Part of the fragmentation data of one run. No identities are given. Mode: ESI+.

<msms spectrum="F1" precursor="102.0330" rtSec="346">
<mz_values>79.018 79.040 79.109 79.113 81.997 84.956 88.021 89.024 97.029 99.890 100.033</mz_values>
<intensity_values>1000 132 77 97 97 90 669 134 405 73 152</intensity_values>
</msms>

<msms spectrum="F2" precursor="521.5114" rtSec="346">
<mz_values>112.076 123.041 139.071 184.071 189.090 189.111 238.112 239.121 251.125 254.254 255.080 260.171 271.167 299.168 301.157 310.123 349.237 353.194 355.168 369.059 382.157 442.487 461.308 493.716 498.517 503.296 507.506 516.458</mz_values>
<intensity_values>456 395 570 412 500 535 395 421 465 790 544 421 527 395 474 404 447 553 395 517 561 491 404 588 702 421 1000 527</intensity_values>
</msms>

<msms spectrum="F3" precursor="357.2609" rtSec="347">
<mz_values>85.068 142.938 161.133 173.126 208.140 211.099 241.138 255.233 263.238 281.269 282.268 283.711 293.222 299.123 301.088 302.184 310.302 315.364 317.204 329.197 335.182 338.345 344.161 344.929 355.151 355.285 355.334 357.264</mz_values>
<intensity_values>70 46 73 59 68 72 64 64 50 73 113 50 38 47 47 56 47 40 59 61 72 65 48 52 183 67 41 1000</intensity_values>
</msms>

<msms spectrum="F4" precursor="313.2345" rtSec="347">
<mz_values>78.056 85.103 113.136 117.995 134.044 149.056 175.143 177.018 187.168 195.128 199.053 210.074 213.038 227.179 274.145 279.223 280.212 282.937 294.218 295.200 296.294 313.236</mz_values>
<intensity_values>19 147 84 122 184 166 153 50 184 134 162 125 184 116 166 109 150 206 134 172 103 1000</intensity_values>
</msms>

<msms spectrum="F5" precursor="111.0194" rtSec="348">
<mz_values>79.017 79.995 83.070 83.084 88.020 91.028 97.011 97.027 99.972 100.010 100.032 100.956 101.078 102.030 102.139 107.077 109.017 109.104</mz_values>
<intensity_values>1000 185 270 376 652 472 253 365 129 702 343 219 174 348 79 225 343 163</intensity_values>
</msms>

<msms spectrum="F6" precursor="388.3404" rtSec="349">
<mz_values>122.099 125.052 129.052 144.853 147.110 190.931 227.024 231.135 261.104 269.026 269.186 269.249 270.249 287.184 289.149 291.222 296.678 301.096 321.890 327.196 329.151 343.139 366.198 367.147 367.177 373.262 385.144 388.342</mz_values>
<intensity_values>246 246 190 175 159 210 214 226 194 246 202 1000 849 147 349 167 167 163 266 218 218 167 266 238 214 179 182 1000</intensity_values>
</msms>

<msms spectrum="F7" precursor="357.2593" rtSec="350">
<mz_values>90.981 101.058 109.096 142.943 192.960 200.886 201.086 217.145 226.221 233.094 244.123 246.036 246.233 253.076 268.080 288.921 289.157 290.164 297.298 300.106 319.200 333.174 337.274 338.166 345.218 355.159 355.273 357.261</mz_values>
<intensity_values>94 91 110 75 86 76 83 99 83 83 121 118 95 73 95 100 205 89 180 111 91 84 72 89 100 124 92 1000</intensity_values>
</msms>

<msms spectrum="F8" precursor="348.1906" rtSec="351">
<mz_values>80.945 107.083 173.136 174.956 190.961 194.062 209.115 231.211 233.094 233.118 241.070 248.917 281.032 289.158 290.163 290.930 292.004 305.150 307.165 307.187 309.188 323.138 330.188 330.886 333.698 344.113 346.269</mz_values>
<intensity_values>55 110 96 129 154 203 88 66 396 71 82 151 151 1000 113 60 63 181 115 184 82 82 140 157 118 151 140</intensity_values>
</msms>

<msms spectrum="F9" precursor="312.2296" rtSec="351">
<mz_values>98.983 101.064 107.968 112.116 113.139 119.085 155.047 159.013 167.068 192.110 195.142 210.975 211.105 212.110 223.095 233.109 236.105 244.898 263.069 267.169 267.211 275.161 275.211 289.154 293.199 293.229 295.179 295.220</mz_values>
<intensity_values>438 234 287 339 216 281 351 228 404 298 240 327 556 298 363 310 368 304 234 1000 228 246 310 409 251 287 287 316</intensity_values>
</msms>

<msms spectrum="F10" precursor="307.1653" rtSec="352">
<mz_values>93.067 139.998 157.081 179.100 191.054 193.121 193.156 226.122 227.053 227.155 241.064 245.144 272.878 285.067 289.152 290.155 290.221 291.193 291.222 305.161 305.306</mz_values>
<intensity_values>90 353 333 333 378 461 359 314 231 308 333 539 378 199 289 385 327 603 263 1000 314</intensity_values>
</msms>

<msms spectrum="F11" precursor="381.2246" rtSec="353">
<mz_values>151.054 155.040 157.091 186.899 209.045 221.196 223.085 227.062 245.079 248.145 262.150 267.097 293.168 305.083 315.195 316.160 319.182 337.174 340.159 341.909 347.232 354.831 358.228 363.142 363.259 379.241 379.381 381.229</mz_values>
<intensity_values>402 430 318 145 201 302 279 268 257 307 224 173 173 168 257 302 246 324 212 363 419 313 324 313 184 224 156 1000</intensity_values>
</msms>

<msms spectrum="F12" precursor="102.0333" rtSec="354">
<mz_values>79.017 79.040 82.025 88.023 90.102 92.883 96.996 97.029 98.922 100.000 100.032</mz_values>
<intensity_values>776 41 87 1000 182 49 33 306 62 136 118</intensity_values>
</msms>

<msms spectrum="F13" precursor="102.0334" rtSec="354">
<mz_values>79.001 79.018 84.957 88.022 91.000 91.029 97.030 100.031</mz_values>
<intensity_values>115 442 130 1000 44 126 301 272</intensity_values>
</msms>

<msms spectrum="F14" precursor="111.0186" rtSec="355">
<mz_values>78.996 84.943 88.004 88.022 91.024 97.025 100.013 102.034 109.030 111.015</mz_values>
<intensity_values>134 250 407 1000 256 308 773 698 203 186</intensity_values>
</msms>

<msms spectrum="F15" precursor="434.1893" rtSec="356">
<mz_values>175.148 195.078 223.091 223.131 225.138 241.148 244.164 259.158 265.119 267.162 267.214 279.157 287.188 313.201 319.154 321.158 332.215 335.157 346.169 352.126 377.190 393.164 394.164 395.229 411.170 415.326 431.199 432.292</mz_values>
<intensity_values>260 238 221 281 226 434 221 208 234 221 221 234 596 523 208 208 694 230 268 234 455 481 230 234 1000 221 328 234</intensity_values>
</msms>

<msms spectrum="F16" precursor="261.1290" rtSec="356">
<mz_values>125.099 126.094 146.062 159.106 178.881 194.936 201.108 203.141 237.146 243.148 261.130</mz_values>
<intensity_values>219 175 257 204 204 156 208 193 182 242 1000</intensity_values>
</msms>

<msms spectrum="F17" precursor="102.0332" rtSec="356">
<mz_values>79.017 79.888 82.023 84.960 88.023 91.026 97.010 97.028 100.034</mz_values>
<intensity_values>704 78 138 135 1000 180 150 276 336</intensity_values>
</msms>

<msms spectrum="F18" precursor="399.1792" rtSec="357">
<mz_values>109.102 111.118 113.060 119.083 142.938 185.091 191.035 195.042 220.140 231.168 270.205 284.177 289.160 294.297 296.294 297.292 315.156 321.226 324.054 329.305 340.262 345.698 346.913 352.189 357.146 367.203 393.168 399.179</mz_values>
<intensity_values>53 45 44 53 50 50 57 61 64 53 53 46 87 44 249 167 53 74 57 52 52 56 55 80 48 46 48 1000</intensity_values>
</msms>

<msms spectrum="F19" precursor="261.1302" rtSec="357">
<mz_values>82.025 117.087 154.065 157.024 198.963 203.148 210.955 221.966 222.186 235.158 241.129 261.130</mz_values>
<intensity_values>269 274 259 209 114 209 254 109 239 214 333 1000</intensity_values>
</msms>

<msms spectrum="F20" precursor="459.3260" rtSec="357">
<mz_values>99.047 123.114 129.088 158.907 191.140 194.112 226.951 250.221 269.153 271.161 306.894 318.198 373.131 381.190 389.251 394.262 395.195 399.174 399.229 406.266 415.175 434.142 442.253 448.722 456.272 456.781 457.776 459.326</mz_values>
<intensity_values>101 97 109 128 95 119 121 97 119 109 101 128 115 95 125 105 206 263 144 140 105 208 105 111 158 140 158 1000</intensity_values>
</msms>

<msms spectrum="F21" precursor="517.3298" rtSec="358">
<mz_values>137.046 179.068 232.025 235.012 251.094 313.215 334.137 345.206 381.205 399.165 422.224 427.990 435.238 445.305 451.166 455.157 460.254 461.223 468.720 481.264 489.798 496.001 498.482 514.268 515.229 515.306 515.379 517.330</mz_values>
<intensity_values>185 155 149 152 146 195 158 204 143 173 143 188 176 158 173 207 149 219 173 155 146 146 195 152 195 356 234 1000</intensity_values>
</msms>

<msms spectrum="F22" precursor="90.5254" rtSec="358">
<mz_values>79.016 80.015 82.026 88.004 88.022</mz_values>
<intensity_values>626 216 176 266 1000</intensity_values>
</msms>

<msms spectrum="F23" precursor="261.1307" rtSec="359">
<mz_values>149.101 158.925 163.112 174.059 180.942 203.094 211.148 218.943 240.292 242.893 255.153 256.994 261.128</mz_values>
<intensity_values>90 149 158 176 248 297 216 293 171 135 221 126 1000</intensity_values>
</msms>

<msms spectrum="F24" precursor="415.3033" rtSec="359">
<mz_values>129.088 132.988 149.118 150.127 155.139 166.099 175.092 193.189 217.071 239.179 240.168 253.141 289.099 295.171 295.266 303.188 311.147 311.200 335.014 343.345 379.194 388.195 396.263 396.767 412.747 413.237 413.276 415.299</mz_values>
<intensity_values>73 105 78 96 91 109 78 103 105 139 75 133 116 107 100 93 80 60 60 94 87 80 75 75 116 149 87 1000</intensity_values>
</msms>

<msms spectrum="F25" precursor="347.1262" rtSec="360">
<mz_values>113.056 157.084 158.123 171.115 177.108 213.169 226.154 229.112 233.090 233.121 251.062 256.924 280.118 285.211 289.151 303.271 307.186 307.246 308.234 315.159 322.679 323.148 325.668 326.667 327.192 345.350 347.124</mz_values>
<intensity_values>180 194 124 267 180 300 263 258 221 253 240 240 244 180 194 240 240 111 101 60 230 221 88 240 240 175 1000</intensity_values>
</msms>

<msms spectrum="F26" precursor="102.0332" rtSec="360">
<mz_values>79.017 82.021 83.099 83.923 88.023 91.027 97.004 97.033 100.034</mz_values>
<intensity_values>646 193 126 89 1000 305 168 119 166</intensity_values>
</msms>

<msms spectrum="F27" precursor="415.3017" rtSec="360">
<mz_values>93.067 108.082 112.072 117.093 150.126 151.096 215.096 228.898 233.145 267.083 277.062 286.186 295.270 296.297 310.172 317.215 319.189 335.185 340.677 351.155 354.258 365.672 395.187 396.775 397.072 399.223 413.247 415.302</mz_values>
<intensity_values>87 99 94 97 81 95 86 79 91 107 115 79 133 99 95 133 86 108 89 91 89 99 89 112 99 97 83 1000</intensity_values>
</msms>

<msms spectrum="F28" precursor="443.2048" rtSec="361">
<mz_values>133.089 142.939 221.113 221.163 239.155 249.061 275.062 293.106 298.301 301.206 306.272 306.904 319.230 355.135 358.149 361.252 363.248 368.665 378.141 380.191 384.152 387.115 401.169 407.233 411.724 427.306 441.270 443.205</mz_values>
<intensity_values>26 56 32 27 25 24 27 24 34 28 24 29 38 25 39 31 34 31 34 31 27 34 33 25 31 25 49 1000</intensity_values>
</msms>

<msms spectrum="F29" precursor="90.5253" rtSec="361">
<mz_values>79.019 83.997 88.024</mz_values>
<intensity_values>432 318 1000</intensity_values>
</msms>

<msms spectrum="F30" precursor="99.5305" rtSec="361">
<mz_values>79.017 82.016 88.025 98.006</mz_values>
<intensity_values>850 900 1000 938</intensity_values>
</msms>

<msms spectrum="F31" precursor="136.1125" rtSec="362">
<mz_values>121.089 136.112</mz_values>
<intensity_values>87 1000</intensity_values>
</msms>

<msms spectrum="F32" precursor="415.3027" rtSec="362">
<mz_values>115.082 150.134 155.082 159.075 171.115 177.129 179.030 201.162 217.127 229.178 230.074 233.121 249.045 249.117 259.142 279.240 287.214 295.258 299.266 339.290 341.320 348.156 349.130 362.683 369.166 371.119 375.217 415.303</mz_values>
<intensity_values>86 123 100 85 69 92 86 85 98 147 109 79 81 79 92 78 97 111 83 92 128 111 78 78 76 109 88 1000</intensity_values>
</msms>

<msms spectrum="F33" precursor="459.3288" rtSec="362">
<mz_values>109.098 133.103 151.096 189.093 207.010 225.183 267.169 300.153 318.137 322.268 334.188 335.186 343.165 347.124 359.272 375.138 375.167 377.136 393.158 395.155 397.275 400.291 434.171 436.750 439.224 447.235 448.258 459.329</mz_values>
<intensity_values>110 99 131 129 116 108 243 89 110 112 152 95 135 104 127 95 91 91 116 106 93 95 93 99 93 131 112 1000</intensity_values>
</msms>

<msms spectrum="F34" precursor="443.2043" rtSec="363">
<mz_values>112.089 122.107 142.937 144.032 151.147 158.965 195.058 220.096 255.162 275.204 303.070 309.178 328.021 331.057 340.265 360.204 363.252 363.311 363.342 364.313 381.165 387.118 397.719 403.175 436.791 437.509 441.170 443.202</mz_values>
<intensity_values>39 37 85 31 35 39 31 35 39 50 31 35 40 83 41 34 59 125 31 37 32 39 34 36 31 37 35 1000</intensity_values>
</msms>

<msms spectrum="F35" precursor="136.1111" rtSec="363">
<mz_values>76.902 136.112</mz_values>
<intensity_values>112 1000</intensity_values>
</msms>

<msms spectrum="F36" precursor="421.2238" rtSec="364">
<mz_values>95.080 152.956 171.118 226.945 260.872 269.176 276.103 337.291 341.268 342.266 343.272 347.121 351.036 376.312 377.174 383.169 388.309 389.157 389.203 397.112 397.147 398.211 399.157 399.698 408.716 412.212 419.277 421.219</mz_values>
<intensity_values>165 140 221 173 165 188 272 217 1000 393 206 173 169 217 154 188 158 188 210 151 143 228 184 206 198 195 169 228</intensity_values>
</msms>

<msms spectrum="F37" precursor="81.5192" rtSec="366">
<mz_values>79.018</mz_values>
<intensity_values>1000</intensity_values>
</msms>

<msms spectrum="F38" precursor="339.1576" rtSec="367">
<mz_values>95.083 100.076 142.938 144.872 147.086 210.204 227.186 240.227 252.905 295.144 299.196 305.717 315.672 322.323 323.252 326.682 326.747 327.802 337.110 337.225 339.159</mz_values>
<intensity_values>72 93 115 59 118 89 59 64 70 89 64 54 73 73 95 109 21 77 64 93 1000</intensity_values>
</msms>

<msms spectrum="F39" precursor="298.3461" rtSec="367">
<mz_values>83.006 83.097 109.102 113.101 119.951 121.100 135.124 142.121 179.177 230.135 239.238 240.181 240.230 241.955 245.060 255.134 257.245 258.179 259.108 279.224 282.278 283.282 298.347</mz_values>
<intensity_values>15 65 152 72 42 105 72 64 61 61 62 61 68 35 64 35 91 82 17 21 191 82 1000</intensity_values>
</msms>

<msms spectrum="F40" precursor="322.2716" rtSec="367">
<mz_values>111.122 125.095 174.109 189.123 211.131 212.130 280.916 319.933 320.254 322.272</mz_values>
<intensity_values>265 411 424 377 298 73 318 245 305 1000</intensity_values>
</msms>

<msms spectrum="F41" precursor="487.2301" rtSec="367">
<mz_values>107.052 113.096 146.089 193.118 239.143 240.979 257.247 309.172 339.161 365.150 383.158 385.167 392.163 401.316 402.161 407.342 408.330 419.175 420.181 422.303 425.429 438.195 442.197 443.188 444.358 469.283 485.300 487.229</mz_values>
<intensity_values>131 109 133 118 107 135 176 135 98 174 253 107 103 122 107 368 165 133 197 124 114 122 296 99 105 105 133 1000</intensity_values>
</msms>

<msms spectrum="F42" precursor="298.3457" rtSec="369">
<mz_values>111.122 115.073 125.050 157.179 158.193 164.947 167.202 184.091 225.189 233.209 237.220 238.884 239.155 239.198 241.126 247.099 247.246 256.726 257.103 257.150 257.251 259.082 276.192 277.122 282.277 283.145 285.114 298.348</mz_values>
<intensity_values>252 183 176 107 206 160 73 168 206 172 191 172 153 214 149 218 206 145 202 172 153 69 198 263 183 240 214 1000</intensity_values>
</msms>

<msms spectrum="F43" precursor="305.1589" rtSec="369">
<mz_values>95.090 149.077 151.135 157.034 163.150 199.062 201.077 254.140 263.166 265.103 267.172 288.826 289.211 303.154 305.159</mz_values>
<intensity_values>187 196 239 196 113 170 178 156 152 87 313 109 252 291 1000</intensity_values>
</msms>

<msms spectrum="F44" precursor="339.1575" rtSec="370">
<mz_values>139.107 142.940 143.135 145.142 197.087 234.914 242.893 270.107 279.266 293.127 295.903 296.225 303.317 307.092 321.305 322.293 337.105 337.204 337.233 339.157</mz_values>
<intensity_values>113 221 83 141 102 105 36 163 171 116 75 130 155 52 110 97 108 144 66 1000</intensity_values>
</msms>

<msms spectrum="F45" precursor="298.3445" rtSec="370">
<mz_values>93.065 109.102 121.100 153.121 155.201 167.137 186.226 187.103 187.176 195.110 199.065 241.014 245.222 247.108 252.888 257.258 265.226 269.163 277.192 282.274</mz_values>
<intensity_values>583 595 524 393 452 250 405 571 595 607 488 500 726 286 143 1000 536 1000 571 464</intensity_values>
</msms>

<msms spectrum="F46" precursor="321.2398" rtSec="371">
<mz_values>134.097 169.194 177.124 179.062 185.045 189.164 190.768 190.972 195.070 213.175 229.091 233.836 251.195 255.052 257.904 266.122 279.243 281.242 295.082 300.240 302.174 302.787 304.767 318.780 319.086 319.203</mz_values>
<intensity_values>684 519 658 912 722 519 266 139 228 671 874 1000 696 139 557 696 785 456 658 468 494 215 468 582 481 544</intensity_values>
</msms>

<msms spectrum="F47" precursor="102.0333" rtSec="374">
<mz_values>75.028 79.016 84.958 88.023 97.027 100.030</mz_values>
<intensity_values>222 1000 399 639 203 348</intensity_values>
</msms>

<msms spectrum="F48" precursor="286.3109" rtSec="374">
<mz_values>76.035 87.119 90.977 95.086 115.077 151.115 160.061 162.137 171.968 203.140 211.203 218.920 241.735 245.063 252.870 268.291 269.026 269.097 269.303 271.233 284.805 286.309</mz_values>
<intensity_values>165 156 159 48 135 138 18 126 153 177 171 150 192 153 168 165 66 84 114 117 144 1000</intensity_values>
</msms>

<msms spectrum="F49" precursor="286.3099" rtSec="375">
<mz_values>83.082 90.977 175.148 186.108 211.203 225.915 233.090 242.134 245.151 253.161 267.172 269.176 286.310</mz_values>
<intensity_values>97 107 151 129 144 166 112 119 102 99 97 82 1000</intensity_values>
</msms>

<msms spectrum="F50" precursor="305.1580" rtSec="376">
<mz_values>158.963 216.216 221.066 236.923 261.931 263.072 264.161 282.857 283.044 284.949 286.790 288.150 294.191 305.157</mz_values>
<intensity_values>134 41 83 96 134 36 101 134 121 36 54 96 83 1000</intensity_values>
</msms>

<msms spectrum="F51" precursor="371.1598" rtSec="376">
<mz_values>99.089 113.060 121.100 149.128 153.126 163.120 176.024 190.008 209.149 212.202 215.108 228.056 267.175 283.257 284.271 286.032 290.906 298.274 310.299 311.123 323.184 337.277 346.206 353.322 354.338 359.234 369.136 371.162</mz_values>
<intensity_values>426 314 331 337 302 391 343 320 243 367 260 266 278 716 349 373 314 402 308 314 254 325 284 314 331 308 266 1000</intensity_values>
</msms>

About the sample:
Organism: Homo sapiens
MS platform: maXis
Run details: material: phone surface swab; time: 4 months after first collection (Time2); method: maXis Impact, ESI positive; extract: ethanol-water (1:1)
Data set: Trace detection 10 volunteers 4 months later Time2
